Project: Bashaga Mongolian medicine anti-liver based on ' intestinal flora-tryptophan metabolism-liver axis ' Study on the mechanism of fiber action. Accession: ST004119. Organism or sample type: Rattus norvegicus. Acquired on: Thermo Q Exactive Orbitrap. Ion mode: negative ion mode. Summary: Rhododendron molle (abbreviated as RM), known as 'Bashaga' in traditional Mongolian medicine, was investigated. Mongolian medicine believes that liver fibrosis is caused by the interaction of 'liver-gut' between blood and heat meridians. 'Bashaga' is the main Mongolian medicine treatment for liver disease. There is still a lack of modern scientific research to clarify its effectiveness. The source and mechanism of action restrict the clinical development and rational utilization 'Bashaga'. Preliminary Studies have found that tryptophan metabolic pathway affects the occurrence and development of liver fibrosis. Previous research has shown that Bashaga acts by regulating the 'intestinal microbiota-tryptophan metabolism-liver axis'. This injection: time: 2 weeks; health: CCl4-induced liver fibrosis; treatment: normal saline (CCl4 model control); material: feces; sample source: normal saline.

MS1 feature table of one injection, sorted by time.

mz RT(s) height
356.0467 670 1.5e5
481.3323 670 1.3e5
115.9251 670 1.1e5
503.8933 670 8.9e4
166.0217 670 7.1e4
455.9222 670 6.0e4
266.9847 670 6.0e4
144.9164 670 5.9e4
116.9614 670 5.9e4
115.9275 670 4.7e4
222.8293 670 2.7e4
359.8871 670 1.8e4
394.3324 672 4.0e5
309.1742 672 2.0e5
457.3297 672 1.2e5
435.9055 672 9.1e4
102.9365 672 7.8e4
214.9527 672 7.0e4
183.9159 672 5.8e4
382.9426 672 2.7e4
310.8417 674 1.4e5
199.8043 674 1.3e5
411.0936 674 7.2e4
219.8718 674 6.8e4
479.0811 674 6.2e4
493.7688 674 5.9e4
220.9481 674 5.4e4
235.8434 674 5.2e4
451.0860 674 4.9e4
153.8675 676 2.0e5
220.8217 676 5.8e4
511.3095 678 4.9e5
465.3586 678 1.1e5
481.1235 678 8.0e4
220.8726 678 7.7e4
169.8329 678 3.7e4
183.9334 678 3.4e4
158.9382 678 3.1e4
130.0399 678 2.5e4
379.1794 680 4.7e5
549.0864 680 1.6e5
116.9312 680 1.1e5
329.0283 680 8.6e4
357.8892 680 8.2e4
216.9440 680 8.2e4
115.9271 680 4.6e4
590.4510 680 4.2e4
115.9237 682 3.2e5
102.9307 682 3.1e5
133.9224 682 2.5e5
160.0240 682 2.3e5
400.1475 682 2.0e5
176.8424 682 1.8e5
264.9446 682 1.7e5
497.2943 682 1.7e5
146.9265 682 1.7e5
182.9185 682 1.6e5
452.8961 682 1.6e5
115.8858 682 1.4e5
367.9182 682 1.4e5
130.9278 682 1.2e5
177.9076 682 1.2e5
328.0522 682 1.2e5
557.3147 682 1.1e5
481.0988 682 1.1e5
128.9273 682 1.0e5
115.9537 682 1.0e5
463.2886 682 8.3e4
245.0024 682 7.1e4
520.8831 682 5.7e4
442.8669 682 4.7e4
116.9615 682 2.6e4
115.9154 685 2.8e5
115.9228 685 2.8e5
218.8759 685 1.8e5
155.8646 685 1.6e5
374.8795 685 1.6e5
218.8244 685 1.4e5
479.2834 685 1.1e5
573.4512 685 9.6e4
289.9021 685 9.2e4
204.9314 685 6.9e4
442.0895 685 5.7e4
444.0871 685 2.9e4
216.8799 687 3.2e5
396.1460 687 3.1e5
286.8837 687 2.0e5
248.9216 687 1.7e5
115.9522 687 1.2e5
459.8575 687 1.2e5
204.9239 687 8.7e4
507.4415 687 7.2e4
167.8358 687 5.8e4
714.7900 687 3.8e4
384.9086 689 2.9e5
115.9159 689 2.1e5
326.1876 689 1.0e5
339.1998 689 7.8e4
537.8732 689 7.7e4
268.7788 689 7.5e4
550.0871 689 7.1e4
526.9112 689 6.6e4
202.9282 689 6.3e4
471.2667 689 2.0e4
237.8168 691 8.5e4
259.9503 691 7.4e4
818.7297 691 5.9e4
360.7145 691 5.4e4
376.8764 691 4.8e4
527.8448 691 2.4e4
456.8390 693 2.5e5
202.8566 693 1.5e5
544.8349 693 6.3e4
146.9706 693 5.8e4
224.8265 693 5.2e4
393.2315 693 4.5e4
162.0186 693 4.3e4
733.7521 693 4.3e4
203.9036 693 3.9e4
231.9049 693 3.9e4
285.8413 693 2.6e4
115.9331 693 2.0e4
497.2579 695 4.7e5
593.4788 695 3.0e5
371.8612 695 2.9e5
493.7685 695 7.0e4
270.7782 695 7.0e4
254.7937 695 5.0e4
256.7909 695 4.4e4
596.9639 695 2.7e4
467.8433 695 2.6e4
253.7935 697 2.9e5
519.2416 697 1.8e5
255.7907 697 1.7e5
592.4662 697 1.5e5
626.7936 697 1.3e5
441.9337 697 8.4e4
314.8347 697 7.9e4
629.8117 697 7.3e4
654.4577 697 7.2e4
485.8335 697 6.2e4
425.3636 697 5.8e4
563.7979 697 4.8e4
237.0612 697 4.8e4
737.7228 697 2.5e4
574.4551 697 2.4e4
541.8164 700 1.8e5
711.7704 700 6.7e4
467.4101 700 5.0e4
578.7458 700 4.7e4
220.8458 700 4.0e4
202.8623 700 2.4e4
614.9522 702 1.1e5
386.2370 702 1.1e5
566.1010 702 6.1e4
231.8990 702 5.4e4
315.8784 702 4.9e4
215.8457 702 2.2e4
101.9796 702 2.1e4
236.8166 704 4.2e5
558.9243 704 1.9e5
232.8250 704 1.4e5
485.2825 704 1.2e5
521.2576 704 1.1e5
146.9586 704 9.6e4
180.8412 704 8.2e4
560.9213 704 7.8e4
567.7687 704 5.7e4
134.0348 704 1.8e4
226.8298 706 3.3e5
366.9398 706 2.9e5
235.8195 706 2.3e5
221.8741 706 1.2e5
173.9647 706 1.1e5
368.9369 706 1.1e5
397.3324 706 9.6e4
200.9539 706 7.3e4
211.8820 706 6.1e4
509.2935 706 2.8e4
214.9281 706 2.7e4
249.9967 708 2.4e5
159.8858 708 9.8e4
566.2765 708 9.4e4
423.3479 708 9.3e4
482.7914 708 2.7e4
149.9966 708 2.7e4
162.9390 708 1.9e4
525.3253 710 1.5e5
161.8837 710 5.9e4
199.8637 710 4.9e4
224.8032 710 4.6e4
400.8561 710 4.1e4
402.8959 710 2.1e4
146.9589 712 9.7e4
223.8720 712 7.2e4
233.9475 712 5.8e4
227.8300 712 4.1e4
163.9075 712 3.5e4
232.8806 712 2.6e4
222.9446 712 2.0e4
